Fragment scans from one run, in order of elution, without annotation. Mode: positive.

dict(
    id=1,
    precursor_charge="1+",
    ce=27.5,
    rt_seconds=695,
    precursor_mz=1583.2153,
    mz=np.array([184.074,146.982,625.522,613.518,749.512,808.587,185.077,626.523,125.000,928.894]),
    intensity=np.array([100,13,13,7,6,6,5,5,5,4])
)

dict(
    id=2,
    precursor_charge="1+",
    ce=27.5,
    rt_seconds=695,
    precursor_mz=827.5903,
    mz=np.array([184.074,185.078,91.951,186.079,86.097,764.216,358.282,321.152,581.626,58.921]),
    intensity=np.array([100,24,22,18,11,7,6,6,6,4])
)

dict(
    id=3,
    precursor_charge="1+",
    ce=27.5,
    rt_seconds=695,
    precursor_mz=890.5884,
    mz=np.array([146.982,625.516,86.097,749.506,91.949,808.577,184.074,603.541,543.686,273.770]),
    intensity=np.array([100,99,48,43,41,32,27,20,16,15])
)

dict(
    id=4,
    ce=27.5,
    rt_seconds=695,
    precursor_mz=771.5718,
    mz=np.array([184.074,185.077,86.097,146.982,91.951]),
    intensity=np.array([100,9,6,5,3])
)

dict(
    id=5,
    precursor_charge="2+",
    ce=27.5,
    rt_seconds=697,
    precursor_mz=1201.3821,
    mz=np.array([625.518,808.588,749.513,626.525,750.513,603.541,809.594,2114.623,470.497,301.803]),
    intensity=np.array([100,74,56,28,22,20,20,10,7,6])
)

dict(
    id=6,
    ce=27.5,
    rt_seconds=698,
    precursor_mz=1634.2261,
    mz=np.array([184.074,146.982,675.540,799.528,800.533,625.524,676.540,824.891,185.076,858.604]),
    intensity=np.array([100,22,15,11,8,8,7,7,7,6])
)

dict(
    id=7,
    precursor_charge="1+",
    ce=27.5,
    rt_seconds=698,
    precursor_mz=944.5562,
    mz=np.array([146.983,91.952,749.508,625.518,676.530,808.583,86.097,643.866,342.892,538.871]),
    intensity=np.array([100,94,79,59,56,39,31,29,23,23])
)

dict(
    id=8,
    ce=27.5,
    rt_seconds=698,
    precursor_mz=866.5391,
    mz=np.array([184.074,146.982,625.518,91.951,749.516,185.078,86.097,349.123,186.081,153.032]),
    intensity=np.array([100,38,32,32,16,12,11,10,10,10])
)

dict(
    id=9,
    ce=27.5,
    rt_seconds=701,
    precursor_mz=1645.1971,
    mz=np.array([675.535,146.982,625.517,676.536,799.529,749.511,858.597,808.582,800.524,626.522]),
    intensity=np.array([100,79,59,52,45,31,29,27,23,23])
)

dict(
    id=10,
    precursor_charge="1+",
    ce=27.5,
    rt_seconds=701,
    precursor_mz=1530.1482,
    mz=np.array([184.074,185.078,125.000]),
    intensity=np.array([100,6,3])
)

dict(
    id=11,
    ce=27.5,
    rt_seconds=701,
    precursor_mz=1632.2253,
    mz=np.array([184.074,675.533,146.982,613.521,799.528,737.517,858.604,676.537,651.534,796.589]),
    intensity=np.array([100,21,17,7,7,7,6,6,5,5])
)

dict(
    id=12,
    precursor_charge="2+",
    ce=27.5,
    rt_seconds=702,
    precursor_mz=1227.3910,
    mz=np.array([651.538,775.527,625.521,808.585,834.607,675.536,749.514,676.538,626.520,1457.897]),
    intensity=np.array([100,82,78,76,69,48,47,39,37,29])
)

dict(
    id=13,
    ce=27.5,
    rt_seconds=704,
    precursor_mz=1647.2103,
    mz=np.array([184.074,651.535,146.982,652.538,775.530,834.600,776.533,835.605,629.553,675.531]),
    intensity=np.array([100,81,47,46,32,28,21,17,13,11])
)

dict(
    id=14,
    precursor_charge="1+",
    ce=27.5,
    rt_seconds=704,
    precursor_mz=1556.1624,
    mz=np.array([184.074,812.623,125.000]),
    intensity=np.array([100,4,3])
)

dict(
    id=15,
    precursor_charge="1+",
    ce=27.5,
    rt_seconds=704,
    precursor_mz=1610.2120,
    mz=np.array([184.074,146.982,651.535,125.000,185.077,652.543,774.605]),
    intensity=np.array([100,4,3,3,2,2,2])
)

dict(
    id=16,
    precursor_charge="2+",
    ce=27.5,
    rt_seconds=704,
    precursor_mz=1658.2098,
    mz=np.array([675.534,834.600,651.535,799.524,775.527,858.601,676.539,835.609,652.542,625.521]),
    intensity=np.array([100,88,87,67,66,50,28,25,21,21])
)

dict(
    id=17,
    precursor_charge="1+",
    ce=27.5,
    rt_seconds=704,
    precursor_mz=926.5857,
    mz=np.array([675.535,146.982,86.097,799.526,858.604,653.545,91.949,75.059,91.955,515.251]),
    intensity=np.array([100,38,29,28,16,13,10,6,6,4])
)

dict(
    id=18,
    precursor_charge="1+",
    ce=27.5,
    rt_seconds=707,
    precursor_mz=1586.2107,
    mz=np.array([184.074,125.000,774.606,812.626]),
    intensity=np.array([100,3,3,2])
)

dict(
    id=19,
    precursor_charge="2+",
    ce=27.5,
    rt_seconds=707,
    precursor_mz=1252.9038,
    mz=np.array([651.534,675.534,834.601,775.526,799.528,652.537,858.603,676.537,629.551,776.526]),
    intensity=np.array([100,74,65,55,40,33,26,23,22,16])
)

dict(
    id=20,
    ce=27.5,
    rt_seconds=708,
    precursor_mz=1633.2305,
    mz=np.array([184.074,146.982,651.536,675.533,775.527,676.546,834.601,652.541,613.521,799.531]),
    intensity=np.array([100,19,16,14,6,6,6,6,6,5])
)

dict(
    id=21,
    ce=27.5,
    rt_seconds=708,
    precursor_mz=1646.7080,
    mz=np.array([651.534,775.527,146.982,834.601,184.074,629.551,652.538,675.534,835.608,198.090]),
    intensity=np.array([100,49,42,37,25,20,11,6,6,6])
)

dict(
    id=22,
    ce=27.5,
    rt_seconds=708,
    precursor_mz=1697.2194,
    mz=np.array([675.539,676.533,146.982,677.548,651.536,800.538,799.532,858.599,801.543,1058.055]),
    intensity=np.array([100,85,59,45,33,27,25,22,17,16])
)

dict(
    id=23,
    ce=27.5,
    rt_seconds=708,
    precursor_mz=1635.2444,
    mz=np.array([184.074,146.982,651.534,675.535,676.545,652.539,834.603,198.089,185.077,775.534]),
    intensity=np.array([100,21,16,14,13,12,8,8,7,6])
)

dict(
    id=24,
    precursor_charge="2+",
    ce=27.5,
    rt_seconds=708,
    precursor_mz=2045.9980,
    mz=np.array([834.601,651.534,775.529,675.537,652.534,858.600,835.599,799.530,676.541,776.531]),
    intensity=np.array([100,77,58,43,39,38,29,25,24,18])
)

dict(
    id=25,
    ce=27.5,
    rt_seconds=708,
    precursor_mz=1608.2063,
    mz=np.array([184.074,651.534,146.982,775.531,737.513,796.591,613.522,834.607,629.554,1328.918]),
    intensity=np.array([100,22,20,13,12,11,11,9,6,6])
)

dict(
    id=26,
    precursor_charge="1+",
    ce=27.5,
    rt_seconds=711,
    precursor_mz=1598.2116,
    mz=np.array([184.074,185.077,125.000]),
    intensity=np.array([100,5,3])
)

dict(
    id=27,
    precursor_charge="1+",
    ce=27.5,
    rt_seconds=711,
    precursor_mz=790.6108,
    mz=np.array([184.074,86.097,185.077]),
    intensity=np.array([100,4,2])
)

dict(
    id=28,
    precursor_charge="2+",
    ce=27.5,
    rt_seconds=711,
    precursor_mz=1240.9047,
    mz=np.array([651.535,775.528,834.601,652.537,835.605,629.550,776.536,675.534,676.544,625.518]),
    intensity=np.array([100,59,55,28,23,18,18,8,6,5])
)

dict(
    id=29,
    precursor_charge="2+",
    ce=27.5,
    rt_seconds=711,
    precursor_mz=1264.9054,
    mz=np.array([675.534,799.529,651.534,858.602,676.535,834.599,775.521,800.529,653.556,652.539]),
    intensity=np.array([100,57,38,36,30,21,21,19,14,13])
)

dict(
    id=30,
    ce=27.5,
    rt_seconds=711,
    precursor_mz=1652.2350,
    mz=np.array([184.074,185.077,675.535,651.535,146.982,652.541,186.079,775.530,125.000,799.524]),
    intensity=np.array([100,16,15,14,12,5,5,5,4,4])
)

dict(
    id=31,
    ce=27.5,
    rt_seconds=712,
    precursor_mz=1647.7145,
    mz=np.array([184.074,651.535,652.537,146.982,775.526,776.531,834.601,835.603,629.551,630.555]),
    intensity=np.array([100,82,62,50,35,30,29,27,14,13])
)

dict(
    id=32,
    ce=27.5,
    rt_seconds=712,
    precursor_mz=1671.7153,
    mz=np.array([675.534,676.538,651.535,146.982,652.537,184.074,799.527,775.528,800.531,776.535]),
    intensity=np.array([100,78,73,73,57,36,36,32,30,25])
)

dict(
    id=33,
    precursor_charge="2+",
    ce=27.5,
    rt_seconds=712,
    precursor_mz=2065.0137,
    mz=np.array([651.533,834.602,775.529,799.530,835.602,675.536,858.598,652.540,776.526,859.607]),
    intensity=np.array([100,98,60,53,52,48,43,37,22,21])
)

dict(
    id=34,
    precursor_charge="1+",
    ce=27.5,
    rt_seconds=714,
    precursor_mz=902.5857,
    mz=np.array([651.535,146.982,775.528,86.097,834.601,629.552,491.253,91.949,188.009]),
    intensity=np.array([100,84,35,32,23,23,4,3,2])
)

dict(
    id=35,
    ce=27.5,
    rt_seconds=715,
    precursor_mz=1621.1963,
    mz=np.array([651.535,146.982,652.540,625.516,834.598,184.074,749.514,835.602,626.521,775.530]),
    intensity=np.array([100,89,56,52,39,37,33,33,31,29])
)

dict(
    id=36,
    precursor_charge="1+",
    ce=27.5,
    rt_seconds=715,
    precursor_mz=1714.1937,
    mz=np.array([651.536,834.605,146.982,775.527,629.553,1526.922,723.161,675.532,830.829,655.426]),
    intensity=np.array([100,71,57,50,24,21,18,17,17,16])
)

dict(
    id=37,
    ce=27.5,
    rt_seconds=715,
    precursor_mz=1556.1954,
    mz=np.array([184.074,146.982,651.530,684.511,683.499,864.240,250.541,125.000,250.491,128.590]),
    intensity=np.array([100,16,12,12,9,6,5,5,4,3])
)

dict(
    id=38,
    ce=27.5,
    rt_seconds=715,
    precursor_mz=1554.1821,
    mz=np.array([651.535,683.503,775.535,146.982,184.073,834.605,742.584,709.518,537.532,387.212]),
    intensity=np.array([100,83,57,57,48,29,29,26,24,22])
)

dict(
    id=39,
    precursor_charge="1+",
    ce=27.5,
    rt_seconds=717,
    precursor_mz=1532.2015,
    mz=np.array([184.074,651.534,125.001,716.262,202.254,390.946,297.193]),
    intensity=np.array([100,4,3,3,2,2,2])
)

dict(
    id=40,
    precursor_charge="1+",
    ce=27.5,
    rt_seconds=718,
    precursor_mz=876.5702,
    mz=np.array([625.518,146.982,86.097,749.511,603.540,808.582,91.951,184.074,317.967,451.909]),
    intensity=np.array([100,89,50,38,34,31,27,6,6,6])
)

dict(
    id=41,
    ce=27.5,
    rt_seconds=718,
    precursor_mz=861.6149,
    mz=np.array([146.982,678.550,91.950,86.097,184.075,677.548,147.986,676.544,91.956,190.150]),
    intensity=np.array([100,73,55,35,16,14,12,11,10,8])
)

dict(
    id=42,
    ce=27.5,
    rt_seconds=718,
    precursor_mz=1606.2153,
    mz=np.array([184.074,146.982,710.518,676.550,675.537,486.671,452.154,136.493]),
    intensity=np.array([100,16,10,9,8,8,7,5])
)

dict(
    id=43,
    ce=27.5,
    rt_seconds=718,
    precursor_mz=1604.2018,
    mz=np.array([184.074,675.540,146.982,709.515,799.521,651.535,452.221,485.343,176.141,160.466]),
    intensity=np.array([100,84,56,48,44,38,24,23,21,18])
)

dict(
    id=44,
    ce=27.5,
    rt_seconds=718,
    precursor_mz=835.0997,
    mz=np.array([146.982,651.534,86.097,629.553,775.526,184.074,91.951,491.253,652.533,95.086]),
    intensity=np.array([100,63,32,16,11,10,5,4,4,3])
)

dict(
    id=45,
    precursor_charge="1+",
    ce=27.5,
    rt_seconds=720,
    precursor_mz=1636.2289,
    mz=np.array([184.074,146.982,651.532,652.542,775.524,709.530,731.831,258.644,602.026,492.542]),
    intensity=np.array([100,12,11,9,7,5,5,4,4,4])
)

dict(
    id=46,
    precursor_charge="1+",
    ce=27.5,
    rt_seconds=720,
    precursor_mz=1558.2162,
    mz=np.array([184.074,125.000,746.611,1163.836,743.043,1435.948]),
    intensity=np.array([100,3,3,2,2,2])
)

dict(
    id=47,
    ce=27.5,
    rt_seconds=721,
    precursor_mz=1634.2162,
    mz=np.array([651.534,184.074,146.982,775.531,834.604,835.604,652.544,639.546,664.544,1588.548]),
    intensity=np.array([100,95,67,60,49,36,36,32,24,24])
)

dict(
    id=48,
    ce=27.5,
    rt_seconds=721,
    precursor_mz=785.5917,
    mz=np.array([184.074,185.078,91.950,162.957,86.097,615.896]),
    intensity=np.array([100,14,8,4,3,2])
)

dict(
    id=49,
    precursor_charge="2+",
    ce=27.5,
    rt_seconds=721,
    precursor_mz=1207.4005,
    mz=np.array([651.533,652.542,775.528,709.515,834.600,768.597,776.527,835.604,563.544,629.555]),
    intensity=np.array([100,62,62,56,55,41,41,39,30,24])
)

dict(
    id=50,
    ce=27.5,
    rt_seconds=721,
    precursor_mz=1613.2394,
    mz=np.array([184.074,146.981,651.542,1369.130,750.976,743.454,185.075,1083.998,599.448,429.979]),
    intensity=np.array([100,15,12,11,10,9,8,8,8,7])
)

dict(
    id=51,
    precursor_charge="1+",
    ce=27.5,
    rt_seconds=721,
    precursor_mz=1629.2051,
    mz=np.array([184.074,651.534,146.982,652.537,757.508,775.535,535.052,425.244,744.450,649.150]),
    intensity=np.array([100,64,56,41,32,32,31,28,28,28])
)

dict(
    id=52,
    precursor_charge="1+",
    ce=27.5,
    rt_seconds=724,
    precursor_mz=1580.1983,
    mz=np.array([651.535,709.515,146.982,563.543,834.604,184.073,768.599,585.529,775.532,629.556]),
    intensity=np.array([100,96,61,40,30,29,28,28,28,18])
)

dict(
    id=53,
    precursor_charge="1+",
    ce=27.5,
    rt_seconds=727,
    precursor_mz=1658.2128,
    mz=np.array([651.537,663.537,146.981,664.544,652.540,787.537,835.603,834.607,788.530,775.528]),
    intensity=np.array([100,87,75,57,35,33,26,26,26,26])
)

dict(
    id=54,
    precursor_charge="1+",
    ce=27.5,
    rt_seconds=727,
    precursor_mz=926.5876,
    mz=np.array([675.534,146.982,799.532,86.097,91.952,858.600,547.999,75.059,665.623,536.883]),
    intensity=np.array([100,60,32,29,29,15,8,7,7,7])
)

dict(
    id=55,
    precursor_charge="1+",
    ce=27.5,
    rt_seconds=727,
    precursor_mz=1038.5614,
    mz=np.array([651.534,834.601,146.983,91.949,775.524,86.097,261.246,338.120,288.118,204.916]),
    intensity=np.array([100,66,42,39,36,27,13,12,11,10])
)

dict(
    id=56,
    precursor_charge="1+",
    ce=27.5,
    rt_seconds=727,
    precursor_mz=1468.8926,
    mz=np.array([204.088,186.077,262.253,126.056,146.981,1000.936,259.994,1216.252,393.673,409.943]),
    intensity=np.array([100,57,56,31,22,21,21,20,19,18])
)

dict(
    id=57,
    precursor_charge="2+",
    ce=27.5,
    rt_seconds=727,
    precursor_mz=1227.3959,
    mz=np.array([651.533,834.612,775.524,808.596,1764.656,749.516,768.596,625.518,289.263,282.644]),
    intensity=np.array([100,61,41,31,31,28,26,25,20,17])
)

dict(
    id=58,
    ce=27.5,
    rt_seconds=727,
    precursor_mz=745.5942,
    mz=np.array([184.074,185.077,91.952,659.028,569.341,626.584,299.715,232.071,106.982,220.168]),
    intensity=np.array([100,14,11,3,3,3,3,3,2,2])
)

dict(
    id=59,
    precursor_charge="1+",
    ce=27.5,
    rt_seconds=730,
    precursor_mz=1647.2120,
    mz=np.array([651.533,775.533,146.982,652.540,776.531,834.599,835.606,866.804,629.547,1285.021]),
    intensity=np.array([100,48,47,34,25,23,21,17,16,16])
)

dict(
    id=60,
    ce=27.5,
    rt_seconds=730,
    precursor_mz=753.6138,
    mz=np.array([184.074,91.952,86.097,520.886,285.246,113.153,208.800]),
    intensity=np.array([100,15,5,4,3,3,3])
)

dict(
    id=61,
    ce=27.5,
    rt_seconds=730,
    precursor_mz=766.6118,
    mz=np.array([184.074,91.949,86.097,91.955,146.982,490.903,124.155,343.297]),
    intensity=np.array([100,9,6,6,5,4,3,3])
)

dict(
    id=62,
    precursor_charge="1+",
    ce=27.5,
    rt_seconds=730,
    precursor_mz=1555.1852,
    mz=np.array([1260.436,1021.440,870.131,569.926,980.059,768.588,429.892,375.510,146.982,418.988]),
    intensity=np.array([100,91,78,76,76,75,66,63,62,62])
)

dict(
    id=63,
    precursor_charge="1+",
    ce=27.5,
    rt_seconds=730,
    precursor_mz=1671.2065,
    mz=np.array([146.982,1252.156,220.604,203.748,188.952]),
    intensity=np.array([100,98,72,61,56])
)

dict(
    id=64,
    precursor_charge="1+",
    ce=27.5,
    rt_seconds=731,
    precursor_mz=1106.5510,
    mz=np.array([91.951,651.531,834.590,775.533,146.983,438.714,236.992,194.985,102.095,321.754]),
    intensity=np.array([100,80,39,28,27,27,26,24,21,21])
)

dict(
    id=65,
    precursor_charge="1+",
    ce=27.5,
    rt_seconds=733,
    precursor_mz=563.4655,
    mz=np.array([563.466,91.953,492.335,138.165]),
    intensity=np.array([100,21,7,6])
)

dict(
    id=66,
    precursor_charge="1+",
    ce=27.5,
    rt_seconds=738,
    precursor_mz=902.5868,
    mz=np.array([651.534,146.982,775.523,86.097,834.602,91.952,629.552,341.305,782.172,647.072]),
    intensity=np.array([100,76,33,32,19,18,18,6,4,4])
)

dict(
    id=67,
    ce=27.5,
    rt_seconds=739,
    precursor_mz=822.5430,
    mz=np.array([184.074,146.982,639.534,86.097,617.552,763.524,822.534]),
    intensity=np.array([100,51,26,20,10,5,3])
)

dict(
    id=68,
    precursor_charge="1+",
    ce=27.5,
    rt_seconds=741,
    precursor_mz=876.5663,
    mz=np.array([146.982,625.515,86.097,91.951,162.957,749.505,184.074,808.580,168.131,356.055]),
    intensity=np.array([100,88,71,50,44,40,32,16,14,13])
)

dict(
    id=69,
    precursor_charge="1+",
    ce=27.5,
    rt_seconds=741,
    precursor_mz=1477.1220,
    mz=np.array([651.532,146.982,775.522,834.584,345.105,354.171,273.282,298.766]),
    intensity=np.array([100,51,34,27,15,13,13,12])
)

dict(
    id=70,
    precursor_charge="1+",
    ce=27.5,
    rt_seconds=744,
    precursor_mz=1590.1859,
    mz=np.array([184.074,1103.858,1100.604,1544.044,384.154,401.148,641.365,319.348,461.886,226.182]),
    intensity=np.array([100,5,5,5,4,4,4,4,4,3])
)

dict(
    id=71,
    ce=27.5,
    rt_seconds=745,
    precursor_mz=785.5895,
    mz=np.array([184.074,91.953,185.077,86.097,146.983,602.524]),
    intensity=np.array([100,10,10,4,4,2])
)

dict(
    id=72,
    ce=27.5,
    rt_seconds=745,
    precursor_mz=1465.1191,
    mz=np.array([264.269,146.982,204.088,639.528,144.066,822.593,282.280,186.077,126.055,763.523]),
    intensity=np.array([100,42,39,32,21,21,18,18,17,13])
)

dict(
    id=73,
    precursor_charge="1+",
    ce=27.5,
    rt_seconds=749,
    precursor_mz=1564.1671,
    mz=np.array([184.074,185.077,125.000,813.623]),
    intensity=np.array([100,5,4,2])
)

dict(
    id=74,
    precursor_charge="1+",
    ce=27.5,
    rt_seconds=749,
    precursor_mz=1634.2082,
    mz=np.array([651.535,184.074,639.533,146.982,834.601,775.535,763.531,822.607,677.555,1483.675]),
    intensity=np.array([100,73,69,56,35,34,34,24,17,16])
)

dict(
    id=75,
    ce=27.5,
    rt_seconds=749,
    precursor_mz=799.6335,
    mz=np.array([184.074,185.078,186.078,86.097,91.949]),
    intensity=np.array([100,23,12,4,2])
)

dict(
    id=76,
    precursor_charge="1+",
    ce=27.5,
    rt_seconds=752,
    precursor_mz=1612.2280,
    mz=np.array([184.074,185.076,766.780,125.000,432.652,775.837,652.540,983.857,812.619,146.981]),
    intensity=np.array([100,5,3,3,3,3,3,3,3,3])
)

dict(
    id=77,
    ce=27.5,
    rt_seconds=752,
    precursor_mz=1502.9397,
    mz=np.array([204.087,264.270,186.077,205.092,265.271,144.066,126.055,187.080,138.056,290.088]),
    intensity=np.array([100,62,49,40,35,28,24,20,18,15])
)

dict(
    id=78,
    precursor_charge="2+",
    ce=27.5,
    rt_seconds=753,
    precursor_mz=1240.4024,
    mz=np.array([651.534,834.601,775.529,652.537,776.529,835.604,629.551,341.306,915.256,1541.248]),
    intensity=np.array([100,54,42,25,16,15,11,6,4,3])
)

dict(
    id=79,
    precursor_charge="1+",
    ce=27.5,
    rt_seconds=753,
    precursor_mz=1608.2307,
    mz=np.array([184.074,651.534,652.540,146.982,775.536,776.521,1565.931,835.621,630.549,418.241]),
    intensity=np.array([100,34,20,12,9,8,8,8,8,6])
)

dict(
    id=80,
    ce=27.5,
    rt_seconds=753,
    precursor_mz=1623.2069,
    mz=np.array([184.074,651.536,146.982,652.537,775.529,627.535,628.535,1505.203,371.671,192.377]),
    intensity=np.array([100,67,47,29,24,20,20,17,14,12])
)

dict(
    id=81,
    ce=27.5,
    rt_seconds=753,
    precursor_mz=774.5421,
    mz=np.array([184.074,164.009,185.078,120.967,731.502,91.952,633.520,86.097,186.078,307.301]),
    intensity=np.array([100,10,8,7,6,5,4,4,3,3])
)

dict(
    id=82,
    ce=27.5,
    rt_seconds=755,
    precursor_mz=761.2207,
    mz=np.array([184.074,299.063,300.063,91.058,167.056,301.060,360.030,361.028,239.096,225.044]),
    intensity=np.array([100,27,25,24,24,22,17,17,13,10])
)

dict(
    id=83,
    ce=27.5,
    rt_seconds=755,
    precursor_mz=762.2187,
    mz=np.array([184.074,301.060,299.062,361.027,91.058,300.063,167.056,86.097,239.095,241.092]),
    intensity=np.array([100,8,7,6,5,5,5,3,3,3])
)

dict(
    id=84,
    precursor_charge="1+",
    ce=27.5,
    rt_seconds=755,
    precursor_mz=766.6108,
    mz=np.array([184.074,86.097]),
    intensity=np.array([100,4])
)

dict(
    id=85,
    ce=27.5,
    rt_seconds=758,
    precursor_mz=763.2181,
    mz=np.array([184.074,185.078,86.097]),
    intensity=np.array([100,6,4])
)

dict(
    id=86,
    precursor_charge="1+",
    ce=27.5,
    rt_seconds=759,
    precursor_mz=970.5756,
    mz=np.array([651.535,91.951,146.982,775.528,86.097,834.588,629.551,132.172]),
    intensity=np.array([100,89,51,37,29,18,14,13])
)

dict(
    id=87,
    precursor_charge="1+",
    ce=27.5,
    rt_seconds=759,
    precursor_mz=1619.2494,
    mz=np.array([624.573,651.533,748.566,775.534,146.981,291.398,319.738,245.694,184.073,119.278]),
    intensity=np.array([100,57,54,39,30,20,20,19,18,13])
)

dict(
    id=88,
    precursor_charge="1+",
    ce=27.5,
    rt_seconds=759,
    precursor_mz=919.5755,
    mz=np.array([651.532,146.983,91.952,86.097,775.522,596.877,820.211,346.970,719.640]),
    intensity=np.array([100,80,77,43,41,26,26,25,25])
)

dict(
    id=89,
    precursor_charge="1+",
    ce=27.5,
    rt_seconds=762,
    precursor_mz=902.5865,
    mz=np.array([651.534,146.982,775.524,86.097,834.604,629.550,91.949,341.306,651.427,91.955]),
    intensity=np.array([100,53,30,25,22,10,7,6,4,4])
)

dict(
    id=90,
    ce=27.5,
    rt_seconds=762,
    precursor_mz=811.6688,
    mz=np.array([146.982,184.074,628.538,86.097,606.555,752.531,185.077,627.536,147.985,95.086]),
    intensity=np.array([100,77,36,30,20,10,6,5,5,3])
)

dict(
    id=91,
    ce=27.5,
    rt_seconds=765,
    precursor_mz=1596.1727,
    mz=np.array([146.982,624.573,748.568,627.536,651.536,184.073,775.531,810.597,601.517,749.559]),
    intensity=np.array([100,83,48,43,37,35,32,27,26,24])
)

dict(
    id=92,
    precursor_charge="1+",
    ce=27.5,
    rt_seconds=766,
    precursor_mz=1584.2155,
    mz=np.array([184.074,146.982,627.536,810.605,751.523,261.095,482.588,416.202,331.611,257.593]),
    intensity=np.array([100,38,27,19,12,10,9,9,8,7])
)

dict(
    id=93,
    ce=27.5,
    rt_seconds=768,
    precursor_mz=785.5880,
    mz=np.array([184.074,146.982,86.097,602.524]),
    intensity=np.array([100,9,6,2])
)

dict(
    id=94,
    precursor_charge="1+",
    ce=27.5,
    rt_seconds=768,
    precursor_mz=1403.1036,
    mz=np.array([146.982,627.534,751.529,810.601,605.554,601.520,1313.855,579.529,784.580,715.232]),
    intensity=np.array([100,80,37,34,28,8,5,5,5,4])
)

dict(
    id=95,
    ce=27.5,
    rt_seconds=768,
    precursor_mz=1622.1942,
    mz=np.array([651.528,627.533,146.982,810.604,751.532,650.587,774.573,834.620,184.074,605.555]),
    intensity=np.array([100,97,95,54,54,52,42,26,26,24])
)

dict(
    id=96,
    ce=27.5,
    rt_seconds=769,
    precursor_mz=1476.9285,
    mz=np.array([204.087,264.269,186.077,138.056,265.273,205.090,144.066,126.055,698.804,362.414]),
    intensity=np.array([100,48,40,25,21,21,20,17,16,15])
)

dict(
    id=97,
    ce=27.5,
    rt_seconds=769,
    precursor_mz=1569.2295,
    mz=np.array([184.074,627.532,146.982,598.555,810.604,722.551,751.527,605.551,628.533,811.616]),
    intensity=np.array([100,32,30,30,29,23,23,10,8,8])
)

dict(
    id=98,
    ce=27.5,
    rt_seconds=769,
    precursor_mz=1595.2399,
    mz=np.array([184.075,627.535,624.573,810.599,146.982,751.530,791.467,650.591,198.089,1372.673]),
    intensity=np.array([100,79,73,55,54,36,30,28,26,25])
)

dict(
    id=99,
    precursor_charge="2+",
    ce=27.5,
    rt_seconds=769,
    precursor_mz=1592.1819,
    mz=np.array([627.530,810.597,811.608,751.528,752.535,1877.055,679.473,606.568,671.953,427.046]),
    intensity=np.array([100,86,79,63,30,28,25,21,21,21])
)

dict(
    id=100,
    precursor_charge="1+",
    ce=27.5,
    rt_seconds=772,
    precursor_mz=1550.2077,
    mz=np.array([184.074,762.604,125.000,788.616]),
    intensity=np.array([100,3,3,3])
)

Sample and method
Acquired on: Thermo Q Exactive Orbitrap
Sample: run type: pooled QC; chromatography: Reversed phase; Thermo Acclaim C30 (150 x 2.1mm,3um); material: Blood (plasma)
Study: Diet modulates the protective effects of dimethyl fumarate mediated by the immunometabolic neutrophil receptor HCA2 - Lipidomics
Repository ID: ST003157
